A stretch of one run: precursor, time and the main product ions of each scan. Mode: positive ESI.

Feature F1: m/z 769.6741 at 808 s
-----
1. 769.677 100
2. 179.001 87
3. 194.995 63
4. 164.984 58
5. 197.012 33
6. 210.991 30
7. 180.002 26
8. 180.979 26
9. 195.995 26
10. 196.973 22
11. 213.004 20
12. 237.113 19
13. 214.986 19
14. 214.009 18
15. 766.721 18
16. 229.003 17
17. 264.271 16
18. 267.087 16
-----

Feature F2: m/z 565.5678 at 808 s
-----
1. 565.571 100
2. 282.281 97
3. 310.310 78
4. 311.310 52
5. 563.288 43
6. 309.327 35
7. 300.304 30
8. 281.295 28
9. 283.280 27
10. 419.311 24
11. 562.537 22
12. 121.063 18
13. 311.268 18
14. 191.070 17
15. 238.087 16
16. 297.154 16
17. 181.083 15
18. 284.291 15
-----

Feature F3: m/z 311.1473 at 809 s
-----
1. 311.150 100
2. 309.131 75
3. 123.039 29
4. 193.085 23
5. 163.078 21
6. 179.065 18
7. 139.073 17
8. 251.098 14
9. 231.133 12
10. 213.054 11
11. 251.158 11
12. 97.064 10
13. 253.108 10
14. 237.113 10
15. 167.064 10
16. 221.123 10
17. 297.118 9
18. 253.131 9
-----

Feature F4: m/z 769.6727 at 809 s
-----
1. 769.674 100
2. 197.013 39
3. 194.995 36
4. 179.002 34
5. 210.992 27
6. 180.980 23
7. 164.987 21
8. 247.012 15
9. 198.991 14
10. 196.974 12
11. 437.271 11
12. 165.985 11
13. 191.180 10
14. 229.000 10
15. 519.508 9
16. 213.005 9
17. 460.391 8
18. 176.987 8
-----

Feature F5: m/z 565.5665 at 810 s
-----
1. 310.311 100
2. 565.560 79
3. 282.279 78
4. 309.324 35
5. 311.316 25
6. 284.299 24
7. 563.326 21
8. 281.296 20
9. 299.310 18
10. 283.286 17
11. 311.292 14
12. 330.335 12
13. 563.245 12
14. 123.041 11
15. 435.254 10
16. 137.095 10
17. 503.369 10
18. 197.077 9
-----

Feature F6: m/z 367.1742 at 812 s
-----
1. 367.175 100
2. 365.203 30
3. 137.060 23
4. 365.163 22
5. 123.045 22
6. 177.093 18
7. 195.062 17
8. 181.083 14
9. 121.100 14
10. 179.076 13
11. 183.064 12
12. 209.078 11
13. 293.132 11
14. 365.118 10
15. 170.116 10
16. 237.112 9
17. 251.121 9
18. 183.105 9
-----

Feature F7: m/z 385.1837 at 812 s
-----
1. 385.187 100
2. 137.055 29
3. 383.195 28
4. 179.103 24
5. 121.062 23
6. 295.155 23
7. 383.168 22
8. 183.065 21
9. 169.055 18
10. 123.043 18
11. 255.122 16
12. 197.084 14
13. 328.172 14
14. 221.109 12
15. 124.042 11
16. 261.132 11
17. 139.023 11
18. 253.100 11
-----

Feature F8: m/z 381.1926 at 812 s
-----
1. 313.143 100
2. 381.187 92
3. 379.223 54
4. 123.041 33
5. 253.104 31
6. 209.079 30
7. 314.147 28
8. 379.172 24
9. 265.178 24
10. 379.191 23
11. 193.088 23
12. 321.168 22
13. 295.149 20
14. 305.078 20
15. 257.077 17
16. 306.213 17
17. 80.023 17
18. 259.086 15
-----

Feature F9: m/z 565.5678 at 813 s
-----
1. 282.284 100
2. 565.571 92
3. 310.309 57
4. 311.312 44
5. 563.283 29
6. 283.277 28
7. 309.327 26
8. 284.289 24
9. 337.173 20
10. 299.305 17
11. 351.175 16
12. 487.296 14
13. 447.212 14
14. 563.383 13
15. 563.424 13
16. 123.046 12
17. 234.122 11
18. 327.342 11
-----

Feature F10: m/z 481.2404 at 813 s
-----
1. 481.242 100
2. 479.230 66
3. 177.089 53
4. 181.091 43
5. 123.043 38
6. 223.098 37
7. 295.158 33
8. 255.121 32
9. 178.092 31
10. 193.083 31
11. 127.124 28
12. 251.126 28
13. 168.049 26
14. 205.000 26
15. 208.103 24
16. 295.104 23
17. 331.208 23
18. 478.222 23
-----

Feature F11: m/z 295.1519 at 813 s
-----
1. 295.155 100
2. 123.041 29
3. 237.110 23
4. 195.101 21
5. 235.134 18
6. 293.167 15
7. 293.132 14
8. 238.117 12
9. 153.093 11
10. 139.111 10
11. 277.219 9
12. 179.068 9
13. 255.011 8
14. 205.024 8
15. 122.033 8
16. 177.085 8
17. 228.082 7
18. 181.084 7
-----

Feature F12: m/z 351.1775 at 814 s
-----
1. 351.181 100
2. 349.141 86
3. 349.179 47
4. 293.143 25
5. 349.286 24
6. 137.095 22
7. 231.179 20
8. 235.096 19
9. 349.223 18
10. 123.042 18
11. 233.111 14
12. 313.214 13
13. 235.128 13
14. 116.070 12
15. 347.159 12
16. 295.039 12
17. 169.014 11
18. 181.049 11
-----

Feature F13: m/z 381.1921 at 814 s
-----
1. 381.190 100
2. 313.145 60
3. 195.099 35
4. 379.186 35
5. 257.080 20
6. 193.087 17
7. 209.083 15
8. 123.082 11
9. 167.032 11
10. 245.136 11
11. 379.253 11
12. 179.067 10
13. 314.136 10
14. 181.090 10
15. 223.097 10
16. 235.133 9
17. 250.112 9
18. 168.145 9
-----

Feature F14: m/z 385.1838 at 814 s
-----
1. 383.171 100
2. 385.182 86
3. 197.081 32
4. 383.212 31
5. 183.066 30
6. 181.083 28
7. 137.057 26
8. 163.075 24
9. 121.059 23
10. 123.044 23
11. 237.116 22
12. 383.338 21
13. 180.075 21
14. 193.086 20
15. 338.342 18
16. 383.273 18
17. 135.076 18
18. 179.101 17
-----

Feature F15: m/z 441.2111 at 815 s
-----
1. 441.217 100
2. 123.042 82
3. 439.228 70
4. 181.087 44
5. 439.187 43
6. 237.112 40
7. 255.118 38
8. 375.173 37
9. 235.129 36
10. 193.091 33
11. 223.094 31
12. 137.062 29
13. 251.126 25
14. 209.076 24
15. 209.117 22
16. 237.026 20
17. 267.118 20
18. 197.073 19
-----

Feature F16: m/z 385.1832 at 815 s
-----
1. 385.185 100
2. 383.200 48
3. 123.043 47
4. 383.164 35
5. 137.059 32
6. 177.089 21
7. 253.110 19
8. 196.072 16
9. 179.063 13
10. 365.196 13
11. 322.324 12
12. 237.110 12
13. 119.954 12
14. 197.008 12
15. 113.061 11
16. 362.083 11
17. 107.089 11
18. 197.075 11
-----

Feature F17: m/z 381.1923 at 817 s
-----
1. 381.194 100
2. 313.143 37
3. 379.177 34
4. 209.076 17
5. 235.130 16
6. 251.130 14
7. 257.080 13
8. 321.168 12
9. 197.073 11
10. 181.087 11
11. 323.143 11
12. 245.078 10
13. 379.239 10
14. 149.064 8
15. 168.146 8
16. 152.985 8
17. 313.062 8
18. 165.099 8
-----

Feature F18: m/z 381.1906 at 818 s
-----
1. 313.144 100
2. 381.188 100
3. 253.112 52
4. 257.081 39
5. 379.129 37
6. 209.080 36
7. 379.222 28
8. 314.144 27
9. 223.097 24
10. 215.069 23
11. 153.094 22
12. 379.192 22
13. 265.109 22
14. 139.038 21
15. 379.268 21
16. 319.224 21
17. 255.134 20
18. 138.066 18
-----

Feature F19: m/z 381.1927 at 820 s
-----
1. 381.188 100
2. 313.139 33
3. 237.107 25
4. 255.121 23
5. 256.136 19
6. 379.239 19
7. 215.067 19
8. 153.056 18
9. 111.005 17
10. 209.084 17
11. 84.045 16
12. 338.387 15
13. 251.084 14
14. 165.129 14
15. 227.087 13
16. 221.112 13
17. 379.169 13
18. 307.117 13
-----

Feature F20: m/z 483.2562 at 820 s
-----
1. 483.261 100
2. 481.244 52
3. 193.082 23
4. 235.133 23
5. 481.212 21
6. 237.114 19
7. 177.090 16
8. 351.185 15
9. 181.084 15
10. 223.084 15
11. 123.040 14
12. 251.126 13
13. 195.103 13
14. 194.068 12
15. 265.131 12
16. 306.172 12
17. 183.067 11
18. 193.119 11
-----

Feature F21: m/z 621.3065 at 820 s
-----
1. 621.314 100
2. 561.289 63
3. 540.006 31
4. 137.057 29
5. 274.936 24
6. 460.232 22
7. 208.928 18
8. 219.104 18
9. 432.197 18
10. 377.242 18
11. 375.250 18
12. 262.124 17
13. 619.468 17
14. 461.248 16
15. 502.180 16
16. 619.437 15
17. 330.039 14
18. 495.997 14
-----

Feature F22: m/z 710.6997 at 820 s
-----
1. 710.707 100
2. 707.433 26
3. 337.831 20
4. 300.291 19
5. 310.306 19
6. 708.694 19
7. 707.494 17
8. 708.739 17
9. 707.749 17
10. 342.365 15
11. 693.587 14
12. 223.144 13
13. 77.004 13
14. 308.306 13
15. 393.195 13
16. 425.254 13
17. 707.550 13
18. 115.077 12
-----

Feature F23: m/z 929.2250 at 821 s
-----
1. 929.231 100
2. 371.100 59
3. 149.043 54
4. 356.071 51
5. 286.012 46
6. 373.102 43
7. 282.058 41
8. 299.060 40
9. 298.089 37
10. 355.065 33
11. 267.003 33
12. 300.061 33
13. 519.142 32
14. 285.016 31
15. 926.867 31
16. 867.757 30
17. 361.026 29
18. 926.804 28
-----

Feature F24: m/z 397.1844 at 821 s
-----
1. 397.186 100
2. 209.078 37
3. 395.233 29
4. 395.169 28
5. 207.097 24
6. 125.026 21
7. 277.168 20
8. 251.081 19
9. 395.273 16
10. 185.095 16
11. 123.043 15
12. 193.082 14
13. 109.103 14
14. 135.116 14
15. 265.025 14
16. 215.130 14
17. 251.125 14
18. 213.077 13
-----

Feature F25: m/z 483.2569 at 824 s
-----
1. 481.241 100
2. 483.264 69
3. 174.990 35
4. 237.105 34
5. 281.140 32
6. 480.268 30
7. 290.943 29
8. 123.039 29
9. 125.020 26
10. 222.122 25
11. 481.341 25
12. 97.025 24
13. 137.061 22
14. 217.144 21
15. 293.137 21
16. 194.087 20
17. 351.188 20
18. 373.135 19
-----

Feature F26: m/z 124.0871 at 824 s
-----
1. 124.086 100
2. 115.974 8
3. 116.974 8
4. 98.961 5
5. 108.124 3
-----

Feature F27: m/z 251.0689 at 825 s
-----
1. 251.070 100
2. 193.081 45
3. 139.037 18
4. 194.094 17
5. 184.995 15
6. 111.047 14
7. 123.041 14
8. 215.139 13
9. 249.198 13
10. 134.065 10
11. 233.115 8
12. 139.987 7
-----

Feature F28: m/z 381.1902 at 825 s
-----
1. 381.189 100
2. 379.170 34
3. 313.144 25
4. 379.207 17
5. 209.080 16
6. 314.145 15
7. 150.064 11
8. 223.092 11
9. 271.093 11
10. 197.091 11
11. 183.060 11
12. 207.134 11
13. 196.102 10
14. 379.281 10
15. 311.145 10
16. 211.089 9
17. 237.110 9
18. 97.100 8
-----

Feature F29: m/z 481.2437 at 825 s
-----
1. 181.081 100
2. 421.262 81
3. 478.253 76
4. 479.251 72
5. 195.100 60
6. 209.078 59
7. 237.118 57
8. 221.120 49
9. 251.121 49
10. 365.153 49
11. 421.215 49
12. 207.102 48
13. 140.081 47
14. 185.091 47
15. 165.051 46
16. 177.090 45
17. 211.091 44
18. 201.106 41
-----

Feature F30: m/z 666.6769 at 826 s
-----
1. 666.680 100
2. 664.671 88
3. 278.284 83
4. 264.274 82
5. 300.288 59
6. 646.653 48
7. 282.281 43
8. 270.279 38
9. 663.443 37
10. 193.081 34
11. 211.097 33
12. 268.262 32
13. 265.274 30
14. 137.057 29
15. 663.550 29
16. 323.163 27
17. 650.629 27
18. 309.128 26
-----

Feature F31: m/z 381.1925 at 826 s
-----
1. 381.188 100
2. 313.143 81
3. 379.216 42
4. 379.164 34
5. 379.248 26
6. 307.155 22
7. 215.035 21
8. 379.281 20
9. 123.045 19
10. 255.123 19
11. 321.176 18
12. 209.080 17
13. 193.083 17
14. 251.089 17
15. 253.107 17
16. 237.107 15
17. 257.079 15
18. 137.055 14
-----

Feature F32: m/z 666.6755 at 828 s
-----
1. 666.673 100
2. 282.281 85
3. 264.268 83
4. 265.273 80
5. 300.292 71
6. 278.282 61
7. 647.671 57
8. 236.241 42
9. 250.251 39
10. 284.294 36
11. 312.321 34
12. 286.275 30
13. 646.664 28
14. 239.127 26
15. 211.102 25
16. 664.664 25
17. 294.311 25
18. 369.361 25
-----

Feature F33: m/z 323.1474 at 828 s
-----
1. 323.148 100
2. 281.079 14
3. 297.115 7
4. 321.204 6
5. 191.073 6
6. 193.086 6
7. 321.167 6
8. 221.117 5
9. 241.046 5
10. 299.093 4
11. 321.128 4
12. 243.242 4
13. 115.966 3
14. 237.104 3
15. 261.969 3
16. 271.099 3
17. 209.085 3
18. 149.058 3
-----

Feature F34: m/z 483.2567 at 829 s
-----
1. 481.237 100
2. 481.267 67
3. 237.115 41
4. 481.377 37
5. 251.130 33
6. 481.310 32
7. 138.068 32
8. 135.080 25
9. 351.179 25
10. 175.112 24
11. 369.192 24
12. 242.260 23
13. 451.825 22
14. 370.210 20
15. 158.986 19
16. 226.121 19
17. 284.109 19
18. 181.085 19
-----

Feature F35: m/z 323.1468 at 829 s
-----
1. 323.149 100
2. 281.077 27
3. 321.166 11
4. 243.884 7
5. 193.084 6
6. 321.128 5
7. 265.137 5
8. 265.107 4
9. 259.102 4
10. 283.097 4
11. 191.073 4
12. 321.309 4
13. 149.823 4
14. 321.230 4
15. 235.132 4
16. 112.888 3
17. 237.115 3
18. 299.093 3
-----

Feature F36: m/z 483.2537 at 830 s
-----
1. 481.245 100
2. 483.257 85
3. 123.042 62
4. 181.083 24
5. 237.112 23
6. 279.156 23
7. 309.149 21
8. 137.058 19
9. 165.048 19
10. 179.068 19
11. 177.085 18
12. 221.077 14
13. 407.204 14
14. 468.418 14
15. 124.048 13
16. 271.093 13
17. 277.133 13
18. 233.119 13
-----

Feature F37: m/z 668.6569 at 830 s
-----
1. 666.675 100
2. 668.659 86
3. 265.283 31
4. 396.415 28
5. 264.269 22
6. 323.153 22
7. 280.297 21
8. 282.280 21
9. 97.102 19
10. 648.667 17
11. 197.077 17
12. 268.265 16
13. 123.040 15
14. 207.101 14
15. 481.221 14
16. 379.134 13
17. 643.587 13
18. 270.278 13
-----

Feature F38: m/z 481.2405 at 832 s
-----
1. 481.238 100
2. 123.046 35
3. 479.220 33
4. 181.084 32
5. 237.109 31
6. 209.081 29
7. 479.300 27
8. 233.112 25
9. 440.318 22
10. 309.168 22
11. 251.133 20
12. 325.161 20
13. 199.069 19
14. 440.832 19
15. 253.103 18
16. 155.111 17
17. 247.169 16
18. 413.177 16
-----

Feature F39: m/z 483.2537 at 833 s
-----
1. 480.240 100
2. 181.080 84
3. 295.155 77
4. 163.074 70
5. 481.271 67
6. 237.105 63
7. 251.125 61
8. 480.350 55
9. 233.111 54
10. 183.070 52
11. 197.076 52
12. 251.165 52
13. 235.129 50
14. 481.219 50
15. 425.251 50
16. 128.077 47
17. 140.107 45
18. 274.076 44
-----

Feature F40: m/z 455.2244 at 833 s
-----
1. 453.212 100
2. 453.245 69
3. 455.226 48
4. 123.041 41
5. 453.341 34
6. 436.426 29
7. 267.117 28
8. 137.056 26
9. 187.037 25
10. 179.104 24
11. 325.163 21
12. 181.093 18
13. 365.158 17
14. 151.145 17
15. 211.129 17
16. 265.106 17
17. 412.132 16
18. 177.085 16
-----

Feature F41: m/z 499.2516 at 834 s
-----
1. 499.252 100
2. 497.248 48
3. 123.043 38
4. 195.099 37
5. 425.220 26
6. 193.081 25
7. 309.169 24
8. 485.299 22
9. 295.149 22
10. 179.069 20
11. 496.258 20
12. 253.149 18
13. 489.949 18
14. 125.065 17
15. 179.106 17
16. 280.126 17
17. 97.101 16
18. 198.088 16
-----

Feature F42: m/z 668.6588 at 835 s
-----
1. 666.669 100
2. 668.652 79
3. 300.285 41
4. 298.311 26
5. 250.257 20
6. 223.097 19
7. 286.273 18
8. 648.663 18
9. 647.609 15
10. 268.267 14
11. 280.291 14
12. 665.687 14
13. 381.196 12
14. 410.456 12
15. 537.252 12
16. 284.300 12
17. 118.089 11
18. 122.034 11
-----

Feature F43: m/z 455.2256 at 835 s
-----
1. 455.224 100
2. 453.238 51
3. 195.097 42
4. 181.079 32
5. 193.087 31
6. 235.133 25
7. 198.080 25
8. 221.118 24
9. 140.080 23
10. 249.108 23
11. 237.111 21
12. 453.186 21
13. 453.295 20
14. 207.100 19
15. 452.189 19
16. 163.954 18
17. 177.086 18
18. 325.121 18
-----

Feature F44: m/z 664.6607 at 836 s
-----
1. 300.296 100
2. 662.526 100
3. 661.517 93
4. 647.651 89
5. 264.267 88
6. 268.260 82
7. 312.322 73
8. 664.654 58
9. 646.646 54
10. 282.277 53
11. 285.138 52
12. 179.069 49
13. 648.679 49
14. 661.328 48
15. 265.269 44
16. 95.085 41
17. 266.281 41
18. 278.280 41
-----

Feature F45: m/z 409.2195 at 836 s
-----
1. 409.220 100
2. 407.197 64
3. 181.084 26
4. 123.038 25
5. 291.157 24
6. 223.095 23
7. 123.078 22
8. 351.179 18
9. 237.111 17
10. 279.116 17
11. 293.131 17
12. 221.123 16
13. 109.103 15
14. 123.005 15
15. 277.066 14
16. 295.149 13
17. 335.224 13
18. 341.159 13
-----

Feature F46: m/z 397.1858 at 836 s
-----
1. 397.182 100
2. 123.044 46
3. 395.197 40
4. 395.180 32
5. 209.079 22
6. 137.059 21
7. 395.236 21
8. 379.326 20
9. 195.099 19
10. 205.078 18
11. 255.126 16
12. 327.138 16
13. 223.092 13
14. 97.063 13
15. 253.139 13
16. 359.122 13
17. 193.077 12
18. 309.168 12
-----

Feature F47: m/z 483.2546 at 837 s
-----
1. 483.259 100
2. 481.231 46
3. 351.179 46
4. 137.058 41
5. 294.145 29
6. 163.075 28
7. 207.099 28
8. 481.161 27
9. 181.084 24
10. 257.219 21
11. 237.014 21
12. 452.813 21
13. 366.192 20
14. 481.278 20
15. 295.149 20
16. 189.004 18
17. 124.124 18
18. 139.026 18
-----

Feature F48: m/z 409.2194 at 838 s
-----
1. 409.217 100
2. 123.041 56
3. 407.202 43
4. 407.171 33
5. 238.113 18
6. 223.095 18
7. 407.316 16
8. 407.278 15
9. 121.099 13
10. 117.963 12
11. 195.065 12
12. 219.214 12
13. 189.052 12
14. 137.062 11
15. 297.176 11
16. 193.082 11
17. 249.113 11
18. 390.173 11
-----

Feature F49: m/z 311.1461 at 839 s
-----
1. 311.144 100
2. 309.132 47
3. 309.169 33
4. 181.085 19
5. 139.071 9
6. 237.110 9
7. 123.039 9
8. 209.080 8
9. 193.083 7
10. 197.079 6
11. 207.130 6
12. 214.101 6
13. 211.050 6
14. 213.054 6
15. 137.063 6
16. 177.123 6
17. 183.074 6
18. 253.108 6
-----

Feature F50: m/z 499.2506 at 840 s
-----
1. 497.233 100
2. 499.249 99
3. 195.100 52
4. 253.109 43
5. 497.270 43
6. 181.091 41
7. 237.110 36
8. 209.098 32
9. 223.095 32
10. 497.461 31
11. 123.043 30
12. 169.045 26
13. 251.126 26
14. 193.091 25
15. 325.103 25
16. 295.152 24
17. 172.130 24
18. 209.074 22
-----

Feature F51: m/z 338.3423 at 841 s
-----
1. 338.345 100
2. 209.079 33
3. 95.084 30
4. 321.313 27
5. 97.067 25
6. 336.232 23
7. 336.184 22
8. 253.897 21
9. 237.113 20
10. 121.101 19
11. 86.032 18
12. 304.312 18
13. 176.120 17
14. 205.092 17
15. 170.839 17
16. 117.005 16
17. 244.072 16
18. 151.108 16
-----

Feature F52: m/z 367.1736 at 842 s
-----
1. 367.174 100
2. 237.111 69
3. 365.151 54
4. 193.084 45
5. 365.206 40
6. 235.094 29
7. 181.084 26
8. 249.116 23
9. 251.086 23
10. 221.080 22
11. 197.090 21
12. 293.148 21
13. 135.044 19
14. 206.079 19
15. 204.064 18
16. 305.262 18
17. 195.101 17
18. 291.117 17
-----

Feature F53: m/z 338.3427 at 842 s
-----
1. 338.344 100
2. 336.193 29
3. 193.088 26
4. 209.084 25
5. 284.055 20
6. 191.180 20
7. 279.126 19
8. 321.317 18
9. 138.062 14
10. 304.953 12
11. 153.125 12
12. 163.073 12
13. 308.097 11
14. 121.062 11
15. 261.158 11
16. 177.088 11
17. 165.035 10
18. 249.150 10
-----

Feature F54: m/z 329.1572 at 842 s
-----
1. 327.157 100
2. 329.154 32
3. 271.099 31
4. 123.042 19
5. 241.050 18
6. 203.033 10
7. 213.052 9
8. 201.054 9
9. 197.078 9
10. 239.069 8
11. 297.109 8
12. 286.991 8
13. 143.088 8
14. 279.124 8
15. 298.117 8
16. 185.062 7
17. 255.069 7
18. 137.060 7
-----

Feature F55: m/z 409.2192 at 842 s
-----
1. 409.218 100
2. 123.043 25
3. 407.208 23
4. 237.106 12
5. 177.087 12
6. 179.069 11
7. 195.101 11
8. 223.097 9
9. 293.148 9
10. 183.066 8
11. 407.161 8
12. 295.160 8
13. 335.180 8
14. 219.100 7
15. 349.159 7
16. 193.085 7
17. 281.092 7
18. 136.074 6
-----

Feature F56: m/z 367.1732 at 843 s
-----
1. 367.177 100
2. 365.164 54
3. 365.193 37
4. 123.045 37
5. 237.114 37
6. 293.138 29
7. 179.063 29
8. 183.065 27
9. 137.060 22
10. 293.310 22
11. 191.079 20
12. 307.160 19
13. 328.137 19
14. 181.088 17
15. 365.132 17
16. 165.055 17
17. 266.154 17
18. 155.067 16
-----

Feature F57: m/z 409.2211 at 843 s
-----
1. 407.200 100
2. 409.222 81
3. 123.041 26
4. 181.083 26
5. 237.109 24
6. 295.143 23
7. 407.312 22
8. 351.138 21
9. 351.178 21
10. 293.129 19
11. 209.076 16
12. 349.204 16
13. 177.089 14
14. 193.085 13
15. 239.114 13
16. 333.201 13
17. 205.094 12
18. 211.098 12
-----

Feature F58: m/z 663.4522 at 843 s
-----
1. 495.264 100
2. 327.075 93
3. 383.138 90
4. 663.450 88
5. 439.204 57
6. 496.265 51
7. 551.323 42
8. 264.267 40
9. 552.329 38
10. 440.201 38
11. 251.047 36
12. 607.382 33
13. 250.248 32
14. 646.647 23
15. 608.388 22
16. 278.282 21
17. 384.147 21
18. 282.281 19
-----

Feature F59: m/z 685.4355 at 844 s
-----
1. 685.436 100
2. 665.460 1
-----

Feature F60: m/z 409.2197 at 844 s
-----
1. 409.222 100
2. 407.206 85
3. 351.217 29
4. 209.083 17
5. 267.089 17
6. 238.111 17
7. 295.150 16
8. 153.091 16
9. 285.087 16
10. 339.154 15
11. 279.207 14
12. 237.121 14
13. 261.127 13
14. 326.131 13
15. 124.044 13
16. 270.233 13
17. 307.190 13
18. 319.205 13
-----

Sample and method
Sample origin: Citrus sinensis
Instrument: maXis 4G
Preparation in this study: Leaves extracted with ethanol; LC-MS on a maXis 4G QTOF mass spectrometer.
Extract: ethanol
Material: leaf
Method: maXis 4G LC-MS
Dataset: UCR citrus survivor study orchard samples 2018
